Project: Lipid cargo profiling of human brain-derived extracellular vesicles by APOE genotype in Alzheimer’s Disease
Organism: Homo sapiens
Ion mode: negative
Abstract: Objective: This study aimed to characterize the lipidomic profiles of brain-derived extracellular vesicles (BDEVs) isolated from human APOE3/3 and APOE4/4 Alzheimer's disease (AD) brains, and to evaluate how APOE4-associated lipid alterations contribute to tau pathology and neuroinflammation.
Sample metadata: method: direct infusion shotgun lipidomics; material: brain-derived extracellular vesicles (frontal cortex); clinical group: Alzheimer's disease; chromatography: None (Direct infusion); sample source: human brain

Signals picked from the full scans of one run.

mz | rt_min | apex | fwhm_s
906.635 | 2.17 | 1.7e6 | 10
822.579 | 2.17 | 1.2e6 | 10
844.644 | 2.17 | 1.2e6 | 10
770.528 | 2.17 | 1.1e6 | 10
862.654 | 2.17 | 1.1e6 | 10
905.623 | 2.17 | 1.0e6 | 10
857.519 | 2.17 | 9.2e5 | 10
892.619 | 2.17 | 9.1e5 | 10
916.656 | 2.17 | 8.7e5 | 6
737.537 | 2.17 | 7.9e5 | 10
586.497 | 2.17 | 7.3e5 | 10
766.517 | 2.17 | 7.0e5 | 10
932.651 | 2.17 | 6.1e5 | 10
918.635 | 2.17 | 6.1e5 | 10
683.595 | 2.17 | 5.9e5 | 10
863.566 | 2.17 | 5.7e5 | 10
793.600 | 2.17 | 5.1e5 | 10
920.651 | 2.17 | 5.1e5 | 10
891.645 | 2.17 | 4.3e5 | 6
834.623 | 2.17 | 3.6e5 | 10
861.550 | 2.17 | 3.5e5 | 10
874.655 | 2.17 | 3.4e5 | 10
858.660 | 2.17 | 3.3e5 | 8
909.551 | 2.17 | 3.2e5 | 10
599.501 | 2.17 | 3.2e5 | 10
846.641 | 2.17 | 3.0e5 | 10
821.567 | 2.17 | 3.0e5 | 10
748.524 | 2.17 | 2.9e5 | 10
797.566 | 2.17 | 2.8e5 | 8
904.655 | 2.17 | 2.8e5 | 10
886.608 | 2.17 | 2.8e5 | 10
749.535 | 2.17 | 2.7e5 | 10
876.624 | 2.17 | 2.5e5 | 6
739.533 | 2.17 | 2.5e5 | 6
913.582 | 2.17 | 2.3e5 | 6
758.535 | 2.17 | 2.3e5 | 5
793.536 | 2.17 | 2.2e5 | 10
840.576 | 2.17 | 2.2e5 | 7
872.675 | 2.17 | 2.0e5 | 10
817.535 | 2.17 | 2.0e5 | 10
849.548 | 2.17 | 2.0e5 | 10
759.519 | 2.17 | 1.9e5 | 10
630.495 | 2.17 | 1.9e5 | 6
773.534 | 2.18 | 4.2e5 | 10
762.566 | 2.18 | 3.0e5 | 10
824.546 | 2.18 | 2.7e5 | 6
931.519 | 2.18 | 2.6e5 | 4
876.670 | 2.18 | 2.6e5 | 8
751.548 | 2.18 | 2.6e5 | 10
738.502 | 2.18 | 1.9e5 | 6
790.553 | 2.21 | 1.0e6 | 10
816.577 | 2.21 | 7.3e5 | 10
814.561 | 2.21 | 6.0e5 | 10
726.502 | 2.21 | 3.6e5 | 4
713.494 | 2.21 | 2.8e5 | 5
725.494 | 2.21 | 2.7e5 | 7
784.551 | 2.21 | 2.7e5 | 10
813.549 | 2.21 | 2.3e5 | 5
878.604 | 2.25 | 3.3e5 | 10
725.996 | 2.25 | 2.6e5 | 7
863.640 | 2.28 | 1.8e5 | 10
760.514 | 2.46 | 7.1e5 | 9
791.556 | 2.46 | 2.1e5 | 3
862.554 | 2.46 | 1.9e5 | 9
848.653 | 2.46 | 1.9e5 | 10
673.264 | 2.47 | 3.2e5 | 9
727.509 | 2.47 | 2.0e5 | 9
836.538 | 2.48 | 9.6e5 | 9
857.519 | 2.48 | 8.9e5 | 9
918.635 | 2.48 | 6.3e5 | 9
748.523 | 2.48 | 3.0e5 | 9
673.482 | 2.48 | 2.9e5 | 9
913.582 | 2.48 | 2.4e5 | 9
758.534 | 2.48 | 2.3e5 | 8
628.544 | 2.49 | 1.3e6 | 9
817.580 | 2.49 | 5.0e5 | 9
792.532 | 2.49 | 4.8e5 | 9
766.539 | 2.49 | 4.5e5 | 9
767.520 | 2.49 | 3.3e5 | 12
848.544 | 2.49 | 3.2e5 | 8
630.540 | 2.49 | 3.2e5 | 12
846.549 | 2.49 | 2.8e5 | 9
744.556 | 2.49 | 2.6e5 | 9
725.996 | 2.49 | 2.6e5 | 12
759.519 | 2.49 | 2.4e5 | 9
747.498 | 2.49 | 2.3e5 | 9
693.471 | 2.49 | 2.3e5 | 9
685.592 | 2.49 | 1.9e5 | 9
773.534 | 2.51 | 4.4e5 | 9
815.565 | 2.51 | 3.1e5 | 9
777.566 | 2.51 | 2.6e5 | 9
713.494 | 2.52 | 2.7e5 | 9
796.544 | 2.54 | 2.3e6 | 9
849.643 | 2.54 | 6.0e5 | 8
816.532 | 2.54 | 3.8e5 | 13
824.546 | 2.54 | 3.0e5 | 8
872.676 | 2.54 | 2.4e5 | 9
728.561 | 2.54 | 2.0e5 | 12
788.545 | 2.55 | 1.0e7 | 9
794.548 | 2.55 | 7.9e6 | 9
885.550 | 2.55 | 6.5e6 | 9
600.513 | 2.55 | 4.4e6 | 9
888.624 | 2.55 | 4.0e6 | 9
768.532 | 2.55 | 3.8e6 | 9
834.530 | 2.55 | 3.0e6 | 9
765.569 | 2.55 | 2.8e6 | 9
835.534 | 2.55 | 2.6e6 | 9
906.635 | 2.55 | 2.1e6 | 9
786.530 | 2.55 | 2.0e6 | 9
904.619 | 2.55 | 1.9e6 | 9
860.639 | 2.55 | 1.3e6 | 9
844.644 | 2.55 | 1.3e6 | 8
822.579 | 2.55 | 1.3e6 | 9
682.591 | 2.55 | 1.3e6 | 9
902.640 | 2.55 | 1.2e6 | 9
862.655 | 2.55 | 1.2e6 | 9
916.656 | 2.55 | 8.9e5 | 9
816.577 | 2.55 | 8.6e5 | 9
598.497 | 2.55 | 8.2e5 | 9
572.481 | 2.55 | 7.6e5 | 9
810.529 | 2.55 | 7.4e5 | 9
863.566 | 2.55 | 7.3e5 | 9
932.651 | 2.55 | 7.1e5 | 8
766.517 | 2.55 | 6.8e5 | 9
793.600 | 2.55 | 6.1e5 | 9
820.564 | 2.55 | 5.9e5 | 13
920.651 | 2.55 | 5.8e5 | 8
883.535 | 2.55 | 5.6e5 | 9
726.545 | 2.55 | 5.6e5 | 9
848.639 | 2.55 | 5.3e5 | 9
839.564 | 2.55 | 5.2e5 | 9
893.622 | 2.55 | 5.0e5 | 9
775.550 | 2.55 | 4.3e5 | 9
684.588 | 2.55 | 4.1e5 | 8
812.546 | 2.55 | 4.1e5 | 9
738.541 | 2.55 | 4.0e5 | 8
858.523 | 2.55 | 3.8e5 | 9
679.508 | 2.55 | 3.7e5 | 13
702.517 | 2.55 | 3.6e5 | 9
909.550 | 2.55 | 3.6e5 | 9
878.604 | 2.55 | 3.6e5 | 9
919.638 | 2.55 | 3.6e5 | 9
858.660 | 2.55 | 3.6e5 | 8
886.608 | 2.55 | 3.4e5 | 8
684.607 | 2.55 | 3.4e5 | 8
761.517 | 2.55 | 3.1e5 | 9
762.566 | 2.55 | 3.1e5 | 9
784.551 | 2.55 | 2.8e5 | 9
806.548 | 2.55 | 2.8e5 | 9
849.662 | 2.55 | 2.8e5 | 9
716.524 | 2.55 | 2.8e5 | 8
876.670 | 2.55 | 2.8e5 | 8
821.631 | 2.55 | 2.6e5 | 9
587.501 | 2.55 | 2.6e5 | 9
797.566 | 2.55 | 2.6e5 | 9
866.592 | 2.55 | 2.5e5 | 9
793.536 | 2.55 | 2.4e5 | 9
774.544 | 2.55 | 2.4e5 | 9
574.478 | 2.55 | 2.4e5 | 9
763.553 | 2.55 | 2.3e5 | 9
699.497 | 2.55 | 2.3e5 | 9
876.625 | 2.55 | 2.2e5 | 8
802.561 | 2.55 | 2.0e5 | 8
680.576 | 2.55 | 2.0e5 | 9
630.495 | 2.55 | 2.0e5 | 9
780.534 | 2.55 | 1.8e5 | 9
724.989 | 2.55 | 1.8e5 | 5
802.518 | 2.55 | 1.8e5 | 9
942.809 | 2.55 | 1.8e5 | 9
747.519 | 2.56 | 7.0e5 | 9
726.502 | 2.56 | 3.4e5 | 5
825.580 | 2.56 | 1.9e5 | 8
798.552 | 2.56 | 1.8e5 | 8
725.494 | 2.56 | 3.4e5 | 9
778.577 | 2.56 | 2.4e5 | 12
931.519 | 2.63 | 2.2e5 | 3
768.532 | 2.73 | 2.9e6 | 6
671.268 | 2.73 | 1.0e6 | 6
737.537 | 2.73 | 7.0e5 | 6
766.516 | 2.73 | 6.8e5 | 6
603.513 | 2.73 | 5.2e5 | 6
629.547 | 2.73 | 4.5e5 | 6
700.529 | 2.73 | 3.7e5 | 5
824.574 | 2.73 | 3.4e5 | 5
816.532 | 2.73 | 3.3e5 | 6
844.563 | 2.73 | 2.9e5 | 6
886.608 | 2.73 | 2.9e5 | 4
777.566 | 2.73 | 2.4e5 | 4
808.550 | 2.73 | 2.3e5 | 5
751.548 | 2.73 | 2.2e5 | 5
778.577 | 2.73 | 2.2e5 | 6
758.534 | 2.73 | 2.1e5 | 4
736.506 | 2.73 | 1.9e5 | 4
713.494 | 2.73 | 1.9e5 | 5
931.520 | 2.73 | 1.9e5 | 4
794.548 | 2.74 | 6.3e6 | 5
885.550 | 2.74 | 5.3e6 | 5
888.624 | 2.74 | 3.4e6 | 5
834.530 | 2.74 | 2.6e6 | 5
786.530 | 2.74 | 1.9e6 | 6
